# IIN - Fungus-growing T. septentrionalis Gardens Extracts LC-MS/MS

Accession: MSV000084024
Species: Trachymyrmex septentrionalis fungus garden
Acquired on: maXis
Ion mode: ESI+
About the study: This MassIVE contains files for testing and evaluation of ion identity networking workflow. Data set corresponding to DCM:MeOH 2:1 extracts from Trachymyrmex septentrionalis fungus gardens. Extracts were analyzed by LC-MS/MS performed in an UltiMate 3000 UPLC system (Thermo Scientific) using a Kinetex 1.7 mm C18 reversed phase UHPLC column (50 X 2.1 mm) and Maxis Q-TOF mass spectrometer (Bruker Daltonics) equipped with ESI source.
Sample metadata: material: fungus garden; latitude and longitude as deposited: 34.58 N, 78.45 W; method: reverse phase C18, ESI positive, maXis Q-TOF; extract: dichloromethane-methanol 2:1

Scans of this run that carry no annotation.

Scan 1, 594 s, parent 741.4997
ABUNDANT	195.0014 741.5063
LESS ABUNDANT	125.0683 125.1293 127.1025 135.1108 141.0574 172.9873 173.1511 208.2111 222.2171 229.0695 230.1364 239.0967 299.0672 299.2517 340.2053 393.3159 433.2412 478.2621 491.3538 563.4606 599.4916 643.5066 659.5270 662.4932 682.4825 738.4952

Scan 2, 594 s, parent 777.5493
ABUNDANT	249.0754 267.0834 594.3816 719.5098 720.5193 775.5288 775.5913 777.5538
LESS ABUNDANT	141.0902 159.1126 167.1131 211.0908 219.1724 263.0620 265.0708 274.1133 276.0602 278.2047 285.1031 332.1933 391.2611 512.3542 593.3703 606.4088 663.4210 721.5698 734.5724 775.4598

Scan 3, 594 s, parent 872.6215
ABUNDANT	872.6306
LESS ABUNDANT	277.1044 305.1028 323.1209 362.1796 363.1670 617.3873 699.4885 700.4812 701.4844 810.5726 812.5995 812.6523 813.5930 870.6052
LOW ABUNDANCE	252.1430 317.1670 345.1455 360.1477 362.0834 377.1678 380.1722 434.1931 485.2923 629.4781 760.5184 761.4980 868.6617

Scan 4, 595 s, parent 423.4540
ABUNDANT	340.3539
LESS ABUNDANT	97.0992 98.1056 111.1160 176.9895 198.9970 215.0286 260.0518 270.2722 340.3192 341.3674
LOW ABUNDANCE	392.1408

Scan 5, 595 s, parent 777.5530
ABUNDANT	267.0814 777.5523
LESS ABUNDANT	125.0955 163.1062 184.0775 188.0706 219.1168 219.1758 221.0870 236.1258 249.0373 265.0634 285.0929 293.1910 332.1982 363.2782 368.2703 453.2186 467.2375 511.3546 512.3657 661.4727 719.5247 773.7845 774.5189 774.5931 775.5573 775.5988

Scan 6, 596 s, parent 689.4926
ABUNDANT	577.3760 689.4950
LESS ABUNDANT	179.1089 223.0976 277.2185 353.1218 465.2486 578.3846 579.3734
LOW ABUNDANCE	135.1128 159.1173 163.1448 175.0304 199.1527 217.0788 226.1164 239.0612 253.1914 255.2405 350.2983 363.2275 390.2776 405.2422 436.3426 521.3036 632.4688 686.7985 687.5624

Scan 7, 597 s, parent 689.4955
ABUNDANT	577.3726 689.4961
LESS ABUNDANT	465.2443 578.3725
LOW ABUNDANCE	151.1444 160.1177 169.9342 185.1345 187.0284 227.1212 246.2340 258.1685 266.1465 279.0787 291.9921 405.2224 410.2624 447.1996 460.4102 461.0039 465.3372 466.2417 473.1465 579.3879 654.5471 656.7538 686.4677 687.4641

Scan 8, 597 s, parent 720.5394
ABUNDANT	608.4364 720.5403
LESS ABUNDANT	135.1167 155.0896 175.1669 260.1293 260.1545 278.1366 306.1392 306.2065 306.2410 307.1496 324.1488 327.0728 327.2913 342.1598 360.2188 419.2112 436.2682 437.2711 450.2902 453.2167 473.3172 496.2830 564.4836 593.3793 605.5240 718.5984

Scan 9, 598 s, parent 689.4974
ABUNDANT	577.3698 689.4938
LESS ABUNDANT	465.2379 578.3742 579.3817
LOW ABUNDANCE	95.0835 125.0212 128.0399 138.0643 141.1349 165.0879 191.1093 222.0707 223.0463 273.1826 283.1188 349.2277 412.2651 474.4475 479.3557 522.3036 533.3541 536.3897 579.5386 633.4420 686.6505 687.5388 687.6382

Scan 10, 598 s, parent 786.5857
ABUNDANT	786.5807
LESS ABUNDANT	674.4636 784.5746
LOW ABUNDANCE	162.9093 189.1003 217.1216 229.0519 265.1531 274.2456 281.9749 304.2435 333.2004 360.1439 363.1587 409.3434 455.1913 458.3303 529.3749 530.3416 546.4020 576.4993 613.4845 621.2929 673.4419 675.4649 678.4449 736.7911 783.5094

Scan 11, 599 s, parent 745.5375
ABUNDANT	335.2192 433.3094 745.5394
LESS ABUNDANT	105.0730 147.1218 195.0032 281.1357 336.2168 338.2240 339.1803 351.1162 434.3068 486.8271 573.4197 697.7587 708.5928 741.4861 742.5091 742.5717 743.4997
LOW ABUNDANCE	311.1401 337.2173 349.1900 351.3521 551.5082 572.4805 645.4731 742.6954

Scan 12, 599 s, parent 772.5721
ABUNDANT	335.2164 391.2817 772.5652
LESS ABUNDANT	107.0856 137.0963 151.0713 151.1138 169.0447 174.9911 184.0727 195.0009 207.1337 222.1550 223.0924 294.1328 295.0748 315.2462 333.2403 359.2191 392.3054 426.2719 519.3737 519.5068 520.3804 541.4399 660.4325 748.2860 769.5676

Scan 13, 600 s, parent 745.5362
ABUNDANT	195.0022 335.2207 433.3073 434.3118 742.5273 745.5382
LESS ABUNDANT	115.9635 175.1463 188.1514 243.1416 260.0976 291.2277 320.1593 336.2201 351.1534 411.3579 431.7839 526.2864 550.4432 573.5066 586.3625 587.4096 617.4237 686.5682 727.5420 741.4924 742.7294 743.5157

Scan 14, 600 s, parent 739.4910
ABUNDANT	739.4929
LESS ABUNDANT	392.2617 736.6231 737.5399
LOW ABUNDANCE	121.1003 167.0194 167.1044 199.0619 199.1085 206.0861 211.1460 255.2191 263.1326 288.1849 391.2650 411.2916 412.3430 425.3846 494.4655 517.0844 523.4423 599.5001 640.9732 698.9515 719.5593 721.0184 737.4547 737.5060

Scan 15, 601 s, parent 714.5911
ABUNDANT	239.0530 241.0701 257.2215
LESS ABUNDANT	105.0696 123.1118 133.1042 151.0702 179.0722 195.0660 197.0810 221.0438 222.0509 223.0575 243.0696 247.0328 259.0636 297.2743 309.1278 318.1694 326.2441 383.2792 396.2058 445.3672 509.4470 575.1408 629.6021 650.5692 678.6593

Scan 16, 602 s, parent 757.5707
ABUNDANT	757.5659
LESS ABUNDANT	515.3840 516.4091 645.4376 755.5043
LOW ABUNDANCE	117.9636 119.0822 124.0859 137.1312 190.1641 191.1375 195.0043 203.1064 233.1575 241.1358 367.3579 404.2419 411.3625 432.2149 432.2559 435.0320 447.3188 517.3785 561.3738 600.3111 646.4370 692.5416 710.3621

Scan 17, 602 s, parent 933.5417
ABUNDANT	568.2402 595.2148 655.2448 656.2446 915.5312 916.5225 933.5472
LESS ABUNDANT	278.2094 337.1234 493.2342 518.2022 550.2119 554.2505 590.1838 595.1648 596.2130 608.2657 611.2410 637.2177 638.2341 657.2591 658.2558 787.5853 846.5239 901.5449 916.5679 930.6187 931.6249

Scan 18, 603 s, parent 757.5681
ABUNDANT	757.5677
LESS ABUNDANT	180.0689 337.2839 362.2378 429.3350 431.2442 432.2413 515.3696 645.4479 691.5198 755.5323
LOW ABUNDANCE	119.0865 165.1693 167.0620 241.1341 275.1405 303.1076 317.2061 319.1254 397.1590 402.3355 585.3630 646.4376 671.9606 678.5240 692.5153 692.5637 754.5684

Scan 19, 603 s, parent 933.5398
ABUNDANT	568.2406 655.2442 656.2385 657.2304 915.5238
LESS ABUNDANT	169.0282 209.2246 217.0997 226.1704 377.3097 383.1700 533.1979 551.2314 567.2315 569.2330 577.1989 595.2088 627.2621 635.2458 637.2333 639.2023 769.8970 786.5596 916.5161 917.4918 930.2400 931.6547 933.5398

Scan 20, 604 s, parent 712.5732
ABUNDANT	221.0475 239.0531
LESS ABUNDANT	120.9797 126.0542 133.0992 133.9785 149.0595 163.1523 185.0788 185.1381 241.0665 242.0547 249.1828 259.1308 295.1170 329.2674 343.2172 358.6725 360.1877 367.2470 393.3999 400.2661 548.2063 595.4758 651.5324 693.4451 709.1600 710.5049

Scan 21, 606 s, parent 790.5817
ABUNDANT	790.5790
LESS ABUNDANT	129.0681 169.0453 174.1377 193.0931 209.1077 279.0865 379.2444 381.2647 429.2828 433.3021 443.2514 475.3737 493.3760 535.2178 548.3329 548.3922 580.4780 674.4510 678.4736 679.4638 705.9462 733.5630 786.5933 787.5992
LOW ABUNDANCE	107.0820 431.3690 538.4276

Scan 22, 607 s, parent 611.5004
ABUNDANT	333.2005
LESS ABUNDANT	157.1153 191.1741 214.9485 313.1758 320.2741 331.2311 333.2843 334.2086 335.2186 409.1871 609.4819 611.5027
LOW ABUNDANCE	249.1842 289.2440 391.2062 415.2123 563.4906 580.5109

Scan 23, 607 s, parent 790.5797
ABUNDANT	790.5762
LESS ABUNDANT	381.2536 634.4683 673.4219 678.4788 679.4326 786.6052 787.5894
LOW ABUNDANCE	95.0877 159.1180 227.1303 236.9816 242.0719 279.0782 291.1347 323.2094 379.2739 381.3409 394.1965 433.3163 481.3099 507.3604 678.3800 734.5417 769.0054 786.5394 787.4607 787.7124

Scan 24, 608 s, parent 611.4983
ABUNDANT	333.2025
LESS ABUNDANT	334.2055 611.4987

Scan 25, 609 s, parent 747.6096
ABUNDANT	747.6157
LESS ABUNDANT	195.0046 745.5090 745.5915
LOW ABUNDANCE	98.0949 106.0703 119.0812 159.0976 175.0659 266.1234 287.0790 335.2189 336.2199 375.2926 377.2963 435.3279 448.2660 461.3035 475.2177 475.3815 522.3404 533.4102 620.4314 690.4630 719.5747 744.5227 745.3580 745.5491

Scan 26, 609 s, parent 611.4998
ABUNDANT	333.2005
LESS ABUNDANT	221.0904 266.9958 281.0500 285.0210 317.2249 326.9593 334.2024 341.1112 355.0703 360.0393 611.4935
LOW ABUNDANCE	135.1219 149.0480 149.0703 185.1301 187.1268 215.1762 245.0783 319.2209 356.0608

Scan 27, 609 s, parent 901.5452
ABUNDANT	901.5547
LESS ABUNDANT	211.1549 307.1271 487.2257 547.2366 548.2344 549.2438 590.2499 591.2526 607.2571 608.2672 609.2623 625.2664 825.5295 825.5839 841.5153 885.5691
LOW ABUNDANCE	331.3102 414.2952 502.2549 569.1879 577.1501 581.8300 592.4498 594.2755 603.3433 607.1989 842.5013

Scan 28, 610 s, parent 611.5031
ABUNDANT	285.0052 299.0636 333.2031 355.0704
LESS ABUNDANT	147.0617 149.0479 167.0570 221.0836 225.0357 239.0917 267.0004 268.0042 281.0524 286.0090 305.0294 313.2709 326.9639 334.1985 335.2113 336.2107 356.0695 357.0618 400.9857 415.0316 418.9925 420.0148 609.3905 611.4973

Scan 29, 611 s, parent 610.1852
ABUNDANT	149.0426 167.0551 221.0833 239.0950 266.9962 281.0485 285.0139 299.0596 326.9736 333.2016 355.0666 356.0638 357.0633 400.9803 415.0417 418.9892
LESS ABUNDANT	147.0672 223.0598 268.9895 285.9940 300.0592 327.9583 334.2070 335.2136 358.0645 416.0401 417.0381 608.4921

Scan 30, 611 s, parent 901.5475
ABUNDANT	591.2629 901.5433
LESS ABUNDANT	182.1310 288.2079 330.1856 423.2300 474.1714 531.2289 559.2378 564.2650 575.2357 589.2405 592.2355 593.2630 607.2463 609.2344 610.2471 621.2859 625.2768 627.2508 660.3301 731.3632 867.5463 870.5249 886.5510 895.1725 897.6375 899.9516
